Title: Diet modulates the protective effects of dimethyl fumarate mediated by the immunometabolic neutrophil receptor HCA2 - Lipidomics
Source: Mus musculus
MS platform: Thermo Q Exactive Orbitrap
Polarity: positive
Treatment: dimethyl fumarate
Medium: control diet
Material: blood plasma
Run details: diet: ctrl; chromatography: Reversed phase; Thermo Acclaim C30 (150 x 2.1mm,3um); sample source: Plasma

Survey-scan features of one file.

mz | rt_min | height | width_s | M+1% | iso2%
938.505 | 7.39 | 7.8e5 | 14 | 63 | -
937.526 | 7.39 | 7.6e5 | 15 | - | -
822.563 | 7.39 | 7.4e5 | 47 | - | -
910.507 | 7.39 | 6.3e5 | 13 | 70 | 34
1661.133 | 7.39 | 5.8e5 | 9 | 53 | -
1682.111 | 7.39 | 5.4e5 | 13 | 131 | 67
590.480 | 7.39 | 4.6e5 | 11 | - | -
889.617 | 7.39 | 3.7e5 | 13 | - | -
934.553 | 7.39 | 3.7e5 | 11 | 57 | -
978.495 | 7.39 | 3.3e5 | 9 | 42 | -
803.661 | 7.39 | 3.2e5 | 21 | - | -
1197.551 | 7.39 | 2.6e5 | 11 | - | -
1169.520 | 7.39 | 2.5e5 | 10 | - | -
853.052 | 7.39 | 2.0e5 | 11 | - | -
1553.099 | 7.39 | 2.0e5 | 8 | - | -
914.596 | 7.39 | 2.0e5 | 14 | 112 | -
698.433 | 7.39 | 1.9e5 | 11 | - | -
870.521 | 7.44 | 4.8e6 | 14 | 50 | -
742.537 | 7.44 | 2.1e6 | 22 | 55 | -
818.508 | 7.44 | 1.3e6 | 14 | 61 | -
1532.061 | 7.44 | 7.7e5 | 11 | - | -
887.511 | 7.44 | 5.6e5 | 28 | - | -
1217.814 | 7.44 | 5.2e5 | 15 | - | -
860.491 | 7.44 | 4.6e5 | 11 | 70 | -
1006.495 | 7.44 | 4.5e5 | 16 | 55 | -
810.591 | 7.44 | 4.4e5 | 13 | 29 | -
839.600 | 7.44 | 4.2e5 | 15 | - | -
1074.483 | 7.44 | 3.8e5 | 10 | - | -
625.442 | 7.44 | 3.3e5 | 10 | - | -
743.459 | 7.44 | 3.2e5 | 10 | - | -
704.492 | 7.44 | 3.2e5 | 18 | - | -
786.598 | 7.44 | 2.8e5 | 44 | - | -
689.148 | 7.44 | 2.8e5 | 31 | 183 | -
727.574 | 7.48 | 3.0e6 | 15 | 45 | 10
820.507 | 7.48 | 2.4e6 | 15 | 49 | 13
798.562 | 7.48 | 1.0e6 | 13 | 55 | -
749.555 | 7.48 | 8.5e5 | 23 | 48 | -
884.534 | 7.48 | 6.8e5 | 29 | 32 | -
768.494 | 7.48 | 6.2e5 | 13 | - | -
704.157 | 7.48 | 5.5e5 | 18 | - | -
1046.719 | 7.48 | 4.9e5 | 16 | 117 | -
760.199 | 7.48 | 4.7e5 | 8 | 53 | -
839.553 | 7.48 | 4.2e5 | 11 | - | -
803.036 | 7.48 | 4.2e5 | 13 | - | -
770.531 | 7.48 | 4.1e5 | 11 | - | -
849.579 | 7.48 | 2.1e5 | 10 | - | -
704.826 | 7.48 | 2.0e5 | 22 | - | -
1226.800 | 7.48 | 1.9e5 | 18 | - | -
623.502 | 7.53 | 3.6e6 | 13 | 49 | -
900.557 | 7.53 | 1.3e6 | 13 | 54 | -
905.514 | 7.53 | 1.0e6 | 10 | 42 | -
927.496 | 7.53 | 7.2e5 | 11 | - | -
445.366 | 7.53 | 4.3e5 | 26 | - | -
1474.838 | 7.53 | 3.3e5 | 18 | - | -
1025.207 | 7.57 | 6.4e5 | 21 | 75 | -
1003.694 | 7.57 | 5.6e5 | 25 | - | -
738.646 | 7.57 | 3.8e5 | 15 | - | -
914.507 | 7.61 | 1.2e6 | 13 | - | -
743.568 | 7.61 | 1.0e6 | 13 | - | -
1002.693 | 7.61 | 8.8e5 | 24 | 119 | -
1510.078 | 7.61 | 7.1e5 | 24 | - | -
1169.310 | 7.61 | 7.0e5 | 13 | - | -
982.497 | 7.61 | 6.6e5 | 9 | - | -
824.577 | 7.61 | 6.3e5 | 24 | - | -
800.577 | 7.61 | 5.8e5 | 18 | - | -
825.584 | 7.61 | 5.7e5 | 35 | - | -
649.516 | 7.61 | 2.9e5 | 9 | - | -
846.521 | 7.66 | 1.1e7 | 16 | 48 | 13
1534.078 | 7.66 | 7.0e6 | 13 | 102 | -
721.584 | 7.66 | 4.0e6 | 16 | 48 | 11
814.533 | 7.66 | 3.1e6 | 13 | 53 | -
794.508 | 7.66 | 2.8e6 | 16 | 49 | 22
1467.084 | 7.66 | 1.9e6 | 10 | 103 | 77
788.519 | 7.66 | 1.5e6 | 13 | 45 | -
1249.736 | 7.66 | 1.5e6 | 10 | 63 | -
1156.809 | 7.66 | 1.4e6 | 10 | - | -
790.574 | 7.66 | 1.1e6 | 16 | 52 | -
1227.750 | 7.66 | 1.1e6 | 10 | - | -
1446.109 | 7.66 | 1.1e6 | 10 | - | -
836.493 | 7.66 | 1.1e6 | 10 | 42 | 34
1602.077 | 7.66 | 1.0e6 | 32 | - | -
863.506 | 7.66 | 9.5e5 | 16 | - | -
779.031 | 7.66 | 9.3e5 | 10 | - | -
835.601 | 7.66 | 9.1e5 | 13 | - | -
1157.308 | 7.66 | 9.0e5 | 10 | - | -
880.579 | 7.66 | 8.4e5 | 16 | - | -
719.458 | 7.66 | 8.2e5 | 16 | - | -
1560.591 | 7.66 | 8.1e5 | 11 | - | -
1570.079 | 7.66 | 7.0e5 | 19 | - | -
1658.108 | 7.66 | 6.8e5 | 12 | - | -
1486.080 | 7.66 | 6.1e5 | 13 | 124 | -
727.511 | 7.66 | 5.1e5 | 9 | - | -
815.599 | 7.66 | 4.9e5 | 13 | - | -
827.596 | 7.66 | 4.0e5 | 18 | - | -
856.582 | 7.68 | 1.1e7 | 22 | 54 | -
896.535 | 7.68 | 1.0e7 | 14 | 47 | 14
1634.109 | 7.68 | 9.5e6 | 14 | 109 | 62
1512.096 | 7.68 | 6.9e6 | 16 | 90 | 49
1206.320 | 7.68 | 3.6e6 | 14 | 104 | -
844.521 | 7.68 | 3.4e6 | 14 | 49 | -
738.503 | 7.68 | 2.8e6 | 14 | 48 | -
1652.079 | 7.68 | 2.7e6 | 11 | 82 | -
1181.313 | 7.68 | 2.5e6 | 14 | 145 | -
756.496 | 7.68 | 2.3e6 | 25 | 47 | -
756.609 | 7.68 | 2.1e6 | 16 | - | -
1609.598 | 7.68 | 2.0e6 | 8 | - | -
1517.103 | 7.68 | 1.9e6 | 11 | 76 | -
1584.596 | 7.68 | 1.8e6 | 11 | - | -
806.466 | 7.68 | 1.5e6 | 14 | - | -
1215.810 | 7.68 | 1.5e6 | 8 | - | -
804.042 | 7.68 | 1.3e6 | 16 | - | -
964.521 | 7.68 | 1.2e6 | 11 | - | -
597.485 | 7.68 | 1.1e6 | 11 | - | -
913.525 | 7.68 | 1.0e6 | 11 | - | -
1549.099 | 7.68 | 9.3e5 | 11 | - | -
1594.084 | 7.68 | 8.9e5 | 33 | - | -
886.506 | 7.68 | 7.0e5 | 11 | - | -
817.554 | 7.68 | 6.1e5 | 10 | - | -
1024.705 | 7.68 | 5.4e5 | 24 | 88 | -
1032.510 | 7.68 | 5.2e5 | 11 | - | -
767.541 | 7.68 | 5.1e5 | 13 | - | -
1220.331 | 7.68 | 5.1e5 | 27 | - | -
1004.196 | 7.68 | 4.5e5 | 10 | - | -
675.139 | 7.68 | 3.7e5 | 13 | - | -
1612.126 | 7.74 | 1.1e7 | 14 | 88 | 49
734.573 | 7.74 | 2.2e6 | 11 | - | -
1241.317 | 7.74 | 1.5e6 | 17 | - | -
980.680 | 7.74 | 1.3e6 | 16 | 83 | -
958.663 | 7.74 | 1.2e6 | 18 | 70 | -
1677.082 | 7.74 | 1.1e6 | 32 | - | -
1621.093 | 7.74 | 1.0e6 | 11 | - | -
1597.600 | 7.74 | 7.3e5 | 20 | - | -
1168.810 | 7.74 | 7.1e5 | 13 | - | -
1626.065 | 7.74 | 7.0e5 | 14 | 127 | -
1241.820 | 7.74 | 6.2e5 | 24 | - | -
865.618 | 7.74 | 6.0e5 | 16 | 66 | -
1536.092 | 7.79 | 7.5e6 | 22 | 89 | -
1608.092 | 7.79 | 7.2e6 | 13 | 108 | -
1558.077 | 7.79 | 4.6e6 | 17 | 86 | -
870.521 | 7.79 | 3.8e6 | 13 | - | -
1582.079 | 7.79 | 2.9e6 | 13 | 115 | -
1193.311 | 7.79 | 1.6e6 | 11 | 147 | -
554.512 | 7.79 | 1.3e6 | 13 | - | -
1596.088 | 7.79 | 1.0e6 | 14 | 101 | -
1218.322 | 7.79 | 9.9e5 | 11 | 144 | -
1560.094 | 7.84 | 7.2e6 | 25 | - | -
1639.070 | 7.84 | 4.4e6 | 12 | 107 | -
1718.053 | 7.84 | 3.5e6 | 9 | 89 | 46
1740.034 | 7.84 | 3.4e6 | 9 | - | -
1661.054 | 7.84 | 3.3e6 | 12 | 99 | -
1735.080 | 7.84 | 3.0e6 | 9 | - | -
1615.067 | 7.84 | 2.3e6 | 9 | 108 | -
1688.073 | 7.84 | 2.1e6 | 12 | - | -
1684.045 | 7.84 | 2.1e6 | 16 | 165 | -
1742.038 | 7.84 | 1.8e6 | 19 | - | -
764.558 | 7.84 | 1.6e6 | 19 | - | -
1737.087 | 7.84 | 1.3e6 | 16 | - | -
802.593 | 7.84 | 9.5e5 | 19 | - | -
971.483 | 7.84 | 9.4e5 | 14 | - | -
1673.055 | 7.84 | 7.5e5 | 32 | 130 | -
1244.791 | 7.84 | 6.5e5 | 25 | 192 | -
718.537 | 7.90 | 2.4e6 | 18 | - | -
1635.578 | 7.90 | 1.4e6 | 25 | - | -
2076.833 | 7.90 | 1.3e6 | 16 | - | -
1603.075 | 7.90 | 1.1e6 | 32 | - | -
936.653 | 7.90 | 7.8e5 | 32 | 90 | -
1578.083 | 7.90 | 7.2e5 | 16 | 119 | -
1648.076 | 7.90 | 7.2e5 | 15 | - | -
738.540 | 7.90 | 6.7e5 | 20 | - | -
1674.563 | 7.90 | 5.6e5 | 16 | 135 | -
1641.088 | 7.95 | 9.6e6 | 16 | 94 | 62
1195.327 | 7.95 | 7.4e6 | 16 | 114 | -
1667.105 | 7.95 | 5.2e6 | 16 | 101 | 52
1586.610 | 7.95 | 5.1e6 | 13 | 76 | -
1610.105 | 7.95 | 4.9e6 | 29 | 102 | -
803.602 | 7.95 | 4.0e6 | 16 | 59 | -
1585.603 | 7.95 | 2.5e6 | 19 | - | -
1636.586 | 7.95 | 2.5e6 | 16 | 55 | -
1576.123 | 7.95 | 2.5e6 | 19 | - | -
1625.591 | 7.95 | 2.0e6 | 12 | - | -
1207.831 | 7.95 | 1.9e6 | 16 | - | -
1184.839 | 7.95 | 1.8e6 | 10 | - | -
1598.106 | 7.95 | 1.7e6 | 16 | 109 | -
1197.339 | 7.95 | 1.5e6 | 12 | - | -
715.574 | 7.95 | 1.4e6 | 16 | - | -
1208.332 | 7.95 | 1.4e6 | 16 | - | -
1230.325 | 7.95 | 1.1e6 | 22 | - | -
714.505 | 7.95 | 8.7e5 | 12 | - | -
1988.885 | 7.95 | 8.4e5 | 25 | - | -
1686.561 | 7.95 | 7.8e5 | 18 | 320 | -
1525.105 | 7.95 | 4.5e5 | 22 | - | -
902.573 | 7.99 | 1.1e7 | 12 | 60 | 24
1561.098 | 7.99 | 7.6e6 | 25 | - | -
586.436 | 7.99 | 4.0e6 | 12 | - | -
820.524 | 7.99 | 3.9e6 | 23 | 47 | -
1182.824 | 7.99 | 3.6e6 | 12 | 35 | -
885.546 | 7.99 | 3.6e6 | 12 | 64 | -
782.665 | 7.99 | 3.4e6 | 12 | 49 | -
1573.099 | 7.99 | 3.0e6 | 12 | 106 | 95
1689.084 | 7.99 | 2.7e6 | 18 | 107 | 82
